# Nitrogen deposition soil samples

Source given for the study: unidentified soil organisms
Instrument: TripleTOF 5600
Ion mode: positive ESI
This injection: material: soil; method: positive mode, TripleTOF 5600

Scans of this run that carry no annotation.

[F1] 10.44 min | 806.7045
**LARGE, 50-100%** 122.097
**MEDIUM, 15-50%** 721.615	685.652	667.610	386.341
**SMALL, 0-15%** 708.626	685.604	403.368	403.351	384.343	384.327	384.307	131.086	80.053

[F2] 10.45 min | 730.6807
**LARGE, 50-100%** 667.609
**MEDIUM, 15-50%** 707.604	685.622	403.366	401.350	386.341	384.324
**SMALL, 0-15%** 730.677	668.609	355.299	105.071

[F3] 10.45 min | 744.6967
**LARGE, 50-100%** 667.608
**MEDIUM, 15-50%** 744.687	685.619	401.352	386.341	384.326
**SMALL, 0-15%** 403.367	367.298	355.300	105.070

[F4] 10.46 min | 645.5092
**LARGE, 50-100%** 586.440	474.314
**MEDIUM, 15-50%** 530.376
**SMALL, 0-15%** 645.509	587.442	530.355	418.261	418.249	381.400	362.195	306.129

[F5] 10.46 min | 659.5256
**LARGE, 50-100%** 659.524
**MEDIUM, 15-50%** 641.559	586.432	474.334	474.311	418.250	74.098
**SMALL, 0-15%** 641.602	586.477	586.458	530.373	474.292	418.231	386.340	362.190	359.302	358.300	306.108

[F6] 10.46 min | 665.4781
**LARGE, 50-100%** 647.643
**MEDIUM, 15-50%** 586.437	383.399	381.384
**SMALL, 0-15%** 530.377	474.312	418.249	366.373	364.358	100.113

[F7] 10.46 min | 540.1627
**LARGE, 50-100%** 283.049	281.052
**MEDIUM, 15-50%** 540.159	523.136	507.104	419.032	343.019	326.968	285.046	284.051	282.054	265.020	149.063	147.067
**SMALL, 0-15%** 417.033	345.012	330.967	329.962	328.967	223.081	221.082	73.049

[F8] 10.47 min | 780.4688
**LARGE, 50-100%** 195.035
**MEDIUM, 15-50%** 707.594	681.656	645.639	586.440
**SMALL, 0-15%** 780.472	763.646	663.642	125.095

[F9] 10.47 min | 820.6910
**LARGE, 50-100%** 685.639	667.627	667.601
**MEDIUM, 15-50%** 403.371	386.344	384.323	136.113
**SMALL, 0-15%** 708.600	401.359	105.071

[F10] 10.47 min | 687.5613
**LARGE, 50-100%** 669.617
**MEDIUM, 15-50%** 388.348	387.345
**SMALL, 0-15%** 405.374	404.372	403.361	402.358	401.350	386.338	385.329	384.327	356.307	106.074	105.071	102.129

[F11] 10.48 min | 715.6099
**LARGE, 50-100%** 697.542	687.634
**MEDIUM, 15-50%** 625.552	535.491	517.481	277.274	276.270
**SMALL, 0-15%** 715.616	670.632	668.596	661.576	607.552	536.502	534.484	519.501	516.467	388.350	387.344	386.353	263.259	262.254	259.241

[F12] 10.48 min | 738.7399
**LARGE, 50-100%** 665.657	647.647
**SMALL, 0-15%** 738.729	721.558	703.604	666.664	665.695	647.704	549.492	411.359	395.186	383.406	383.391	381.387	364.362	276.279	74.098

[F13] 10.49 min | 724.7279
**LARGE, 50-100%** 665.652	647.642
**SMALL, 0-15%** 648.667	648.625	383.400	381.404	381.383	366.378	364.360

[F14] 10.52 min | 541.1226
**LARGE, 50-100%** 541.115
**SMALL, 0-15%** 524.147	508.114	508.089	420.032	327.992	286.046	285.045	284.044	283.062	283.039	282.061	282.054	282.045	268.013	226.057	151.058	149.062	148.067	147.065	74.051	73.046

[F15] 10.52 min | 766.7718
**LARGE, 50-100%** 667.642	386.344
**MEDIUM, 15-50%** 665.669	665.638	647.626	401.365	102.129
**SMALL, 0-15%** 766.776	731.590	649.653	649.630	647.653	647.600	386.316	384.344	384.329	383.407	367.302	355.306	105.071

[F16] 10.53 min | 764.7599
**LARGE, 50-100%** 665.655	647.643
**SMALL, 0-15%** 747.604	746.577	666.662	648.651	383.397	381.383	366.371	364.367	100.113

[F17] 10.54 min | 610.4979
**LARGE, 50-100%** 610.493
**MEDIUM, 15-50%** 593.466	592.579	355.071
**SMALL, 0-15%** 592.501	356.062	267.004	263.234	221.091	73.049

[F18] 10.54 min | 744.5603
**LARGE, 50-100%** 667.613
**MEDIUM, 15-50%** 685.624	401.353	386.344	384.326
**SMALL, 0-15%** 744.563	709.544	565.473	547.470	403.370	311.259	283.229

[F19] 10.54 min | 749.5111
**LARGE, 50-100%** 749.522
**SMALL, 0-15%** 747.166	704.615	696.632	668.633	668.604	668.575	667.614	495.310	495.300	495.269	404.362	403.369	402.351	401.347	386.349	384.330	384.303	311.260	145.099	105.072

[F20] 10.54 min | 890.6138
**LARGE, 50-100%** 872.619	548.501	530.497
**MEDIUM, 15-50%** 872.586	855.661	819.647	749.552	710.543	710.485	564.530	276.268
**SMALL, 0-15%** 890.623	872.565	855.606	758.601	749.584	749.526	741.561	710.575	582.552	566.523	368.324

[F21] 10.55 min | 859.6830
**LARGE, 50-100%** 665.647	647.637
**MEDIUM, 15-50%** 384.324	195.036
**SMALL, 0-15%** 859.683	669.620	665.564	647.682	401.351	383.396	381.383	381.368	366.368	364.359	241.204	116.965	100.117

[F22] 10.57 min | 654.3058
**LARGE, 50-100%** 654.306
**SMALL, 0-15%** 636.581	619.551	618.556	601.506	379.290	243.207	239.098	189.091	177.091	163.078	161.059	145.072	133.066	121.066	107.052	105.070	91.060

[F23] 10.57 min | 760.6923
**LARGE, 50-100%** 701.620	665.596
**MEDIUM, 15-50%** 760.687	683.607	401.353	384.323	381.384
**SMALL, 0-15%** 697.577	645.637	364.357	355.303	105.071

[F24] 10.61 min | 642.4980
**LARGE, 50-100%** 563.454	360.325
**MEDIUM, 15-50%** 318.276	276.232
**SMALL, 0-15%** 642.506	624.564	607.481	564.460	381.299	359.310	342.311	297.195	80.052

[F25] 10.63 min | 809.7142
**LARGE, 50-100%** 411.361	399.363
**MEDIUM, 15-50%** 384.325
**SMALL, 0-15%** 809.717	774.587	724.604	724.564	708.588	665.610	665.592	401.356	381.348	109.065	97.068	83.088

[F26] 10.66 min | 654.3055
**LARGE, 50-100%** 636.591	619.517	601.528	505.427	339.289	325.146	307.140	189.097	163.075	159.079	107.049
**MEDIUM, 15-50%** 637.530	619.552	619.473	601.584	601.497	591.574	521.411	355.280	227.105	145.066	105.073

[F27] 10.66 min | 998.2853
**LARGE, 50-100%** 445.121	429.086	371.103	355.070
**MEDIUM, 15-50%** 981.862	963.249	663.580	503.098	341.022	281.051
**SMALL, 0-15%** 981.910	963.850	963.291	681.576	663.624	519.144	503.128	401.352	297.084	267.000	223.064	147.067

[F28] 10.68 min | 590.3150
**LARGE, 50-100%** 573.291
**MEDIUM, 15-50%** 590.314	573.406	173.082
**SMALL, 0-15%** 573.386	550.662	550.615	501.214	373.199	373.179	291.232	201.116	201.105	177.112	155.069	133.083	129.050	123.115	111.040	46.067

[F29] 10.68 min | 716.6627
**LARGE, 50-100%** 681.623	536.498
**MEDIUM, 15-50%** 699.642	699.608	685.630	667.602	639.568	554.510	417.386	401.359	400.358	384.329
**SMALL, 0-15%** 698.628	698.570	680.619	663.577	657.600	639.597	399.334	386.350	375.330	105.069

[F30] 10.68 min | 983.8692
**LARGE, 50-100%** 983.863	665.595
**MEDIUM, 15-50%** 965.854	401.357	384.322
**SMALL, 0-15%** 683.602	664.594	384.372

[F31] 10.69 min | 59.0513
**LARGE, 50-100%** 43.020
**MEDIUM, 15-50%** 42.013
**SMALL, 0-15%** 59.051	41.042

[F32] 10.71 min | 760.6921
**LARGE, 50-100%** 701.611	665.595
**MEDIUM, 15-50%** 760.685	683.614	401.352	384.323
**SMALL, 0-15%** 710.556	702.616	697.656	666.581	530.495	355.301	294.270	276.269	272.259

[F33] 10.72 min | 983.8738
**LARGE, 50-100%** 983.873	665.595
**MEDIUM, 15-50%** 401.353	384.327
**SMALL, 0-15%** 965.907	965.851	947.863	947.813	683.608	355.308

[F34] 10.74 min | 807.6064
**LARGE, 50-100%** 710.549
**MEDIUM, 15-50%** 739.546	548.505	530.493	276.266
**SMALL, 0-15%** 789.685	750.538	728.571	728.535	723.593	710.614	686.619	668.610	666.592	624.504	617.523	566.530	532.502	530.473	384.322	368.318	122.096

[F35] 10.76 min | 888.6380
**LARGE, 50-100%** 742.575	566.550	548.533
**MEDIUM, 15-50%** 738.565	724.566
**SMALL, 0-15%** 888.645	870.705	870.545	742.644	738.659	738.531	694.701	675.669	566.599	530.532	316.323	280.305

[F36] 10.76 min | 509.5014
**LARGE, 50-100%** 230.244
**SMALL, 0-15%** 163.077	105.071

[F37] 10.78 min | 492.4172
**LARGE, 50-100%** 325.140	163.074	145.063	133.064	121.064	107.049	105.068	80.049
**MEDIUM, 15-50%** 475.217	457.185	339.152	307.132	269.112	267.099	264.262	189.093	171.078	159.076	157.069	147.077	131.046	119.047

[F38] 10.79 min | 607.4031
**LARGE, 50-100%** 589.476	195.036
**MEDIUM, 15-50%** 334.251
**SMALL, 0-15%** 335.237	250.256	116.969

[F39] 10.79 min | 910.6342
**LARGE, 50-100%** 413.373
**MEDIUM, 15-50%** 764.579
**SMALL, 0-15%** 764.549	713.564	413.415

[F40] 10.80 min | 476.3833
**LARGE, 50-100%** 435.356
**SMALL, 0-15%** 435.384

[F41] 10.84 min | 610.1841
**LARGE, 50-100%** 355.069
**MEDIUM, 15-50%** 610.177	281.050	266.998	221.083
**SMALL, 0-15%** 577.126	489.056	415.035	400.984	371.096	326.966	207.032	147.065	73.048

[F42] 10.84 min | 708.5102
**LARGE, 50-100%** 663.452
**MEDIUM, 15-50%** 708.507	607.391	551.327	495.263	439.203
**SMALL, 0-15%** 685.436	386.345	383.137

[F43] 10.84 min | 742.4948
**LARGE, 50-100%** 742.494	663.451	80.051
**MEDIUM, 15-50%** 607.391	551.326	495.266
**SMALL, 0-15%** 439.197	383.140

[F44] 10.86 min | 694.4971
**LARGE, 50-100%** 663.446	551.324	495.261
**MEDIUM, 15-50%** 607.415	607.383	439.209
**SMALL, 0-15%** 694.501	676.666	665.446	553.341	552.323	439.186	424.378	413.393	413.375	327.085

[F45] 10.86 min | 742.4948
**LARGE, 50-100%** 742.493	663.452	80.051
**MEDIUM, 15-50%** 607.391	551.331	495.267
**SMALL, 0-15%** 439.202

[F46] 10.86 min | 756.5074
**LARGE, 50-100%** 551.328	495.264
**MEDIUM, 15-50%** 663.444	495.285	439.203	383.145	94.066	80.052
**SMALL, 0-15%** 738.600	663.479	607.413	607.398	607.382	495.303	439.229	327.075

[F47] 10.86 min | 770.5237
**LARGE, 50-100%** 685.433	108.081
**MEDIUM, 15-50%** 770.520	685.478
**SMALL, 0-15%** 106.087

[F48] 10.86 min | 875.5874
**LARGE, 50-100%** 685.456	685.441	213.112	195.123
**MEDIUM, 15-50%** 213.145	196.130	108.082
**SMALL, 0-15%** 212.141	212.087	89.060

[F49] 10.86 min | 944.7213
**LARGE, 50-100%** 663.450
**MEDIUM, 15-50%** 607.397	607.376	551.336
**SMALL, 0-15%** 944.710	609.436	607.444	495.262	495.242

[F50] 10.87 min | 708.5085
**LARGE, 50-100%** 708.512	663.455	607.392
**MEDIUM, 15-50%** 551.330	495.266
**SMALL, 0-15%** 685.429	608.389	439.204	383.140

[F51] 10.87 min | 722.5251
**LARGE, 50-100%** 722.529	663.451	607.389
**MEDIUM, 15-50%** 551.328	495.267
**SMALL, 0-15%** 708.589	664.477	439.202	383.143	60.083

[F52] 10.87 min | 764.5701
**LARGE, 50-100%** 102.128
**MEDIUM, 15-50%** 764.572	663.455	607.391	495.264
**SMALL, 0-15%** 551.325	439.212	439.196	383.137	102.094	100.113

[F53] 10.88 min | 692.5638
**LARGE, 50-100%** 692.568	663.452	495.266	184.072
**MEDIUM, 15-50%** 607.385	551.324
**SMALL, 0-15%** 674.619	674.565	657.624	657.576	551.492	439.195	383.150	355.295	269.242	185.069

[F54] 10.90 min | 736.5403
**LARGE, 50-100%** 736.544	74.098
**MEDIUM, 15-50%** 663.449	414.385
**SMALL, 0-15%** 695.664	664.446	607.400	594.517	581.520	551.319	495.275	495.247	439.197	414.365	384.326	316.254	105.071

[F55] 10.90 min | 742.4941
**LARGE, 50-100%** 742.494	663.453	80.051
**MEDIUM, 15-50%** 607.392	551.328	495.265
**SMALL, 0-15%** 724.567	439.204

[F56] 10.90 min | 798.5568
**LARGE, 50-100%** 136.113
**MEDIUM, 15-50%** 663.452	607.401
**SMALL, 0-15%** 798.566	757.364	685.429	663.490	551.355	551.326	495.279	495.257	439.216	136.092	136.021	121.091	91.056

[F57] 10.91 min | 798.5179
**LARGE, 50-100%** 136.113
**MEDIUM, 15-50%** 663.449	607.389
**SMALL, 0-15%** 798.518	763.585	551.326	495.265	91.055

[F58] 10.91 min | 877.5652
**LARGE, 50-100%** 215.128	214.253
**MEDIUM, 15-50%** 724.586	687.469	664.453	215.090
**SMALL, 0-15%** 877.564	686.442	664.526	664.482	663.472	663.430	608.388	552.320	551.345	495.265	439.208	215.258	215.105	214.182	213.111	136.114

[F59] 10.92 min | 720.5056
**LARGE, 50-100%** 703.619	667.604
**MEDIUM, 15-50%** 685.617	403.356	385.330
**SMALL, 0-15%** 720.500	702.632	685.593	667.547	666.607	665.581	607.401	523.471	523.458	402.354	401.354	386.337	386.322	384.326	355.297	299.265	299.252

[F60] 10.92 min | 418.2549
**LARGE, 50-100%** 401.212	383.375	201.113	129.055
**MEDIUM, 15-50%** 255.162	217.193	111.044	83.051
**SMALL, 0-15%** 183.116	183.105	119.049	101.063	73.066	46.066

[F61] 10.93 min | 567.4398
**LARGE, 50-100%** 549.511	531.494	301.142	277.272	276.270
**MEDIUM, 15-50%** 549.486	369.320	294.286	273.262	272.260	260.251	259.239	195.037
**SMALL, 0-15%** 531.515	513.481	501.480	282.281	147.115	108.085	106.076	81.069	79.053

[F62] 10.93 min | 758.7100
**LARGE, 50-100%** 735.637	695.642
**MEDIUM, 15-50%** 713.659	414.373	384.326
**SMALL, 0-15%** 736.624	723.568	699.591	431.395	401.348	367.310

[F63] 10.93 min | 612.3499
**LARGE, 50-100%** 357.067	355.073
**MEDIUM, 15-50%** 402.983	356.066	283.050	281.047	268.992	266.995	223.080	221.080	133.067	73.049
**SMALL, 0-15%** 595.333	426.390	417.030	400.988	328.957	309.241	282.050	223.130	163.077	107.052
